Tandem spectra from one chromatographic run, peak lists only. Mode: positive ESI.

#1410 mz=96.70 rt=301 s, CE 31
55.14:999 66.99:106 68.00:26 69.17:840 79.19:815

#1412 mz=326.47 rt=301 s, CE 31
184.25:14 186.22:342 187.34:35 233.15:12 250.18:58 251.08:19 281.27:9 283.23:7 293.17:9 307.18:8 308.26:11 309.17:14 326.40:999

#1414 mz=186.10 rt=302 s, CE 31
109.27:42 110.16:632 111.10:62 116.19:44 123.10:95 125.18:70 126.09:102 130.13:44 131.13:56 139.23:131 140.17:69 141.11:79 142.10:48 143.03:88 144.16:126 145.19:43 149.17:112 151.23:40 153.09:311 154.09:159 155.20:45 157.10:171 158.04:54 159.18:53 167.13:999 168.22:373 169.06:298 170.08:43

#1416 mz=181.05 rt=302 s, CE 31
132.36:52 133.14:562 134.16:999 135.09:238 149.03:64 160.99:31 162.06:51 163.10:108

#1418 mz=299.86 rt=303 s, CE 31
158.78:81 161.09:128 167.12:118 169.05:210 177.08:83 188.95:124 217.23:77 225.17:110 227.15:82 229.16:119 236.53:66 241.50:110 243.03:252 253.07:185 254.46:148 255.27:123 257.16:230 263.22:117 267.06:859 268.17:175 269.07:135 270.30:85 271.20:380 273.07:118 281.10:992 282.29:999 283.15:559 284.91:129

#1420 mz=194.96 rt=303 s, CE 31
149.09:26 163.08:23 167.07:999

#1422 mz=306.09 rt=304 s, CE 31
144.93:90 163.14:34 213.21:23 215.27:34 216.62:93 220.95:28 223.17:43 228.88:27 231.13:24 233.09:25 235.11:25 242.90:31 245.17:47 246.96:31 249.16:23 250.69:24 259.16:54 261.00:66 263.03:68 271.16:282 273.04:122 273.97:42 275.12:123 277.08:86 279.04:59 287.13:148 288.29:189 288.95:999

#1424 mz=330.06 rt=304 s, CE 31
295.11:999 313.18:22

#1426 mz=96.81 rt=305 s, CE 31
55.16:999 67.14:39 68.02:145 69.22:586 79.13:908 96.99:61

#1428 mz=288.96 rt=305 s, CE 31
100.17:31 118.15:117 144.09:89 270.24:999 271.22:205

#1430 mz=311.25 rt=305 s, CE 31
121.13:132 145.24:45 164.35:45 166.17:36 167.21:109 177.02:65 182.36:35 209.32:66 211.31:161 219.23:138 225.93:53 235.74:76 245.78:92 249.39:107 260.80:71 265.16:240 267.32:54 278.82:417 279.53:49 281.21:66 283.14:95 285.63:80 288.11:59 293.25:507 296.15:91 296.83:46 302.84:62 311.31:999

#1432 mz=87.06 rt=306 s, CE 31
55.17:923 57.15:131 59.26:20 69.08:999

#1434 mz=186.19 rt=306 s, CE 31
83.14:53 97.17:53 110.10:831 111.10:138 113.13:52 116.23:75 123.11:259 125.31:73 126.19:108 129.14:68 130.18:53 139.15:157 140.11:140 141.12:93 142.05:56 143.09:170 149.15:98 151.07:140 153.13:397 154.05:214 155.08:62 157.10:157 158.04:74 159.09:79 167.09:864 168.22:569 169.01:999 170.08:103

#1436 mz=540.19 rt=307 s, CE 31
251.56:72 361.26:76 397.31:73 408.60:73 410.85:86 429.20:114 458.75:77 465.34:87 467.40:85 478.69:95 479.30:90 492.71:136 496.03:96 497.40:124 498.83:87 507.26:285 508.44:295 509.26:210 510.26:67 510.98:87 512.94:77 521.32:294 522.37:364 523.11:999 524.08:84 527.38:76 528.64:159 530.11:108

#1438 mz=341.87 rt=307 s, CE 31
309.12:41 310.26:29 323.36:22 324.99:999

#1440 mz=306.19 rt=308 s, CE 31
144.92:79 216.74:62 288.91:999

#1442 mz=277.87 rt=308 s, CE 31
113.08:145 171.03:161 201.10:489 203.09:84 217.19:192 218.35:162 219.24:347 220.28:127 221.19:333 223.04:80 230.99:282 232.17:128 233.37:147 234.37:194 235.25:758 236.21:137 241.16:275 244.98:713 246.03:243 247.04:184 249.09:235 250.02:151 250.98:112 259.16:999 260.11:674 261.08:231 262.93:125 263.88:134

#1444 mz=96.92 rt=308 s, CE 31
55.10:999 67.29:24 69.13:849 79.26:554 97.04:53

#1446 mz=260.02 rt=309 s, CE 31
94.18:122 111.14:38 146.16:112 149.22:29 158.20:111 167.11:126 175.06:32 176.25:30 185.08:455 186.09:218 199.22:30 203.20:54 204.10:999 213.03:45 215.16:26 217.21:32 227.02:107 228.04:27 229.01:28 231.13:24 241.17:188 242.12:99 242.98:51

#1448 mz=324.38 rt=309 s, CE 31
100.10:321 113.21:105 128.18:37 207.25:51 220.21:44 221.19:101 222.23:33 235.22:53 239.25:56 243.22:35 244.29:74 245.23:34 250.29:37 258.27:42 259.33:38 261.26:64 262.26:81 263.21:31 278.33:32 280.37:87 286.27:45 287.32:175 288.34:194 289.29:30 304.40:47 305.31:286 306.31:999 307.30:126

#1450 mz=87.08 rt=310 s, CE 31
55.11:999 57.19:94 69.06:708 87.20:22

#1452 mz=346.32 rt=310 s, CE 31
130.88:53 181.11:69 208.13:77 232.08:86 241.33:147 242.25:311 260.15:65 267.22:54 271.34:88 272.96:55 283.04:55 285.21:101 296.47:80 297.22:234 299.09:306 299.99:160 301.32:143 310.88:168 313.16:428 314.17:420 315.04:246 317.30:68 318.33:70 327.22:411 328.43:641 329.13:999 330.43:98 346.14:80

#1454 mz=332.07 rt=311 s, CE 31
297.08:999 299.09:22 313.08:37 314.24:22 315.10:38

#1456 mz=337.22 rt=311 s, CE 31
127.15:134 129.19:109 137.30:53 185.28:73 197.15:92 211.28:53 213.25:125 245.27:91 249.23:75 258.13:61 263.22:999 264.24:120 266.41:70 277.48:91 290.28:93 291.10:54 293.64:65 301.66:84 304.19:219 304.99:445 307.16:51 318.16:148 319.20:877 320.13:210 322.53:190 329.03:51 331.30:63 336.99:140

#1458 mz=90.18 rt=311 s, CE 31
58.21:39 60.45:62 61.29:140 62.01:471 72.09:999 73.16:78

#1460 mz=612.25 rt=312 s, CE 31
276.12:92 296.26:73 300.20:97 338.06:76 347.16:74 350.77:78 355.14:280 356.06:310 357.09:131 381.73:73 467.13:106 530.90:80 539.11:85 564.88:119 565.55:384 566.41:127 567.18:96 568.25:89 577.39:130 578.25:140 579.26:356 581.42:222 582.51:77 592.26:131 593.30:397 594.22:310 595.16:999 599.70:348

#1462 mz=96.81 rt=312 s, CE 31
55.16:600 69.14:999 78.39:124 79.21:386 81.16:33

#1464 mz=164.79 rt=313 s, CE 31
132.01:134 133.00:999 133.97:39

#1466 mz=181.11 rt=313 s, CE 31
116.08:90 132.18:34 133.17:657 134.12:999 135.11:281 136.11:28 149.10:28 161.11:24 162.03:48 163.05:68

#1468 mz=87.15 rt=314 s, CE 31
55.08:999 57.18:106 69.14:797 87.16:26

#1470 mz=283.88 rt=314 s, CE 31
134.94:51 149.22:71 177.01:60 191.21:45 195.13:45 209.12:68 219.24:51 221.18:46 223.10:82 224.18:73 225.24:61 236.94:180 238.07:79 239.07:87 241.22:83 247.16:175 248.34:47 249.16:229 251.07:452 252.11:157 253.06:66 255.15:91 255.92:47 257.09:64 265.18:999 266.04:301 267.08:237 269.01:46

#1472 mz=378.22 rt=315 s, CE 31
144.53:56 145.17:231 215.86:30 216.73:148 288.93:340 360.89:999

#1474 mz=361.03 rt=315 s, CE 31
200.92:41 247.43:41 269.17:62 277.10:61 284.12:41 288.16:92 289.12:74 295.17:66 299.05:78 300.10:58 304.20:54 314.06:91 314.90:181 315.84:179 317.11:143 318.05:62 323.15:50 327.89:164 329.28:171 330.07:77 331.13:146 332.85:52 333.55:43 340.85:109 342.39:65 343.32:134 344.27:83 361.16:999

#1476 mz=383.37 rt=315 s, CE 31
202.62:679 217.12:96 262.23:178 290.29:273 307.27:499 311.09:185 324.01:331 326.30:418 327.24:270 353.19:177 355.41:370 364.48:999 383.31:482

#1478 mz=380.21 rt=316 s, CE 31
144.97:134 146.09:85 216.91:87 217.81:60 289.07:91 289.96:220 291.05:20 361.25:166 361.96:999 362.98:64

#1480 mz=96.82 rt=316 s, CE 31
55.22:999 68.10:146 69.17:691 79.10:480

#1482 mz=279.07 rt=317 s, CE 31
149.06:232 204.86:999

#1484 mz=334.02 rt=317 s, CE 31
185.03:87 209.09:108 243.05:71 247.09:70 249.15:99 257.12:109 259.15:79 273.05:155 274.13:73 278.12:76 279.13:136 282.71:89 287.19:223 288.16:331 289.17:168 291.07:128 292.28:112 299.11:999 301.11:497 302.21:329 303.18:552 305.09:184 306.12:127 307.15:93 315.19:595 316.29:418 317.14:417 320.99:99

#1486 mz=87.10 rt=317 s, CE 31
55.11:999 57.08:96 59.15:24 69.16:662

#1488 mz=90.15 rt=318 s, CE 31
58.10:51 61.01:123 61.99:408 72.07:999 73.23:71 90.14:25

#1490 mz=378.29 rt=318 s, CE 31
144.94:253 216.66:154 288.90:330 360.91:999

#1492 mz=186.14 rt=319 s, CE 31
85.13:42 97.21:37 110.10:904 111.09:106 116.13:32 123.15:298 125.11:91 126.11:143 127.14:35 135.18:35 138.04:35 139.09:203 140.20:134 141.09:95 142.12:62 143.11:87 144.15:35 149.11:106 150.97:173 153.05:547 154.06:298 156.96:175 158.18:66 159.13:42 167.07:888 168.21:501 169.03:999 170.08:39

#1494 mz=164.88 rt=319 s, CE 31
118.08:38 132.02:364 132.96:999 134.04:87 146.22:20 147.10:21

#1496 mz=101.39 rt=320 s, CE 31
59.09:999 60.20:25 69.18:828 70.10:33 71.18:67 73.10:24 74.18:102 83.13:73

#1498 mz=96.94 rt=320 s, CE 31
55.25:999 66.88:39 69.09:250 79.28:492

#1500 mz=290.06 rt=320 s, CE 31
182.11:45 213.20:53 215.07:133 220.97:109 227.17:47 228.20:83 229.02:92 231.13:47 232.93:109 235.06:44 240.17:54 241.08:40 243.07:112 244.12:69 245.14:86 247.11:64 255.09:76 257.09:266 258.10:108 259.07:73 260.21:42 261.16:65 263.13:38 271.13:264 272.25:362 273.15:999 274.37:38 275.22:39

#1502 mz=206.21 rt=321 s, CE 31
174.00:40 191.15:999

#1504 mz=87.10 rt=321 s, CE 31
55.10:999 57.08:87 69.16:677

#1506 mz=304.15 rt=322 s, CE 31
167.11:154 168.10:190 201.06:175 203.14:158 219.30:175 228.95:608 230.28:146 242.87:140 245.09:310 247.09:277 255.13:144 257.19:316 258.16:139 259.15:320 260.96:429 263.18:146 267.17:195 271.03:947 272.07:437 273.12:582 274.98:422 277.14:210 285.11:999 286.54:921 287.20:606 287.99:223 289.17:167 290.27:166

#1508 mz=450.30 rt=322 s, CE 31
144.97:201 216.63:144 288.90:378 337.34:21 360.94:80 432.92:999

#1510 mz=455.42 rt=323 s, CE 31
145.92:29 176.82:53 274.89:65 282.52:32 284.93:35 290.00:27 290.77:133 298.65:73 332.67:32 336.11:36 348.34:50 354.34:88 365.17:130 369.10:76 379.77:66 383.52:332 384.69:73 399.42:73 408.64:45 419.43:38 421.14:60 422.64:176 423.51:160 424.85:127 437.04:999 438.45:28 443.67:95 455.40:701

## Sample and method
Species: Rattus norvegicus
Acquired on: Thermo Q Exactive Orbitrap
Sample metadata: method: positive mode, reversed phase C18-PFP; material: brain tissue; chromatography: Reversed phase; ACE Excel 2 C18-PFP (100 x 2.1mm, 2um)
Project: Cocaine administration and withdrawal
Accession: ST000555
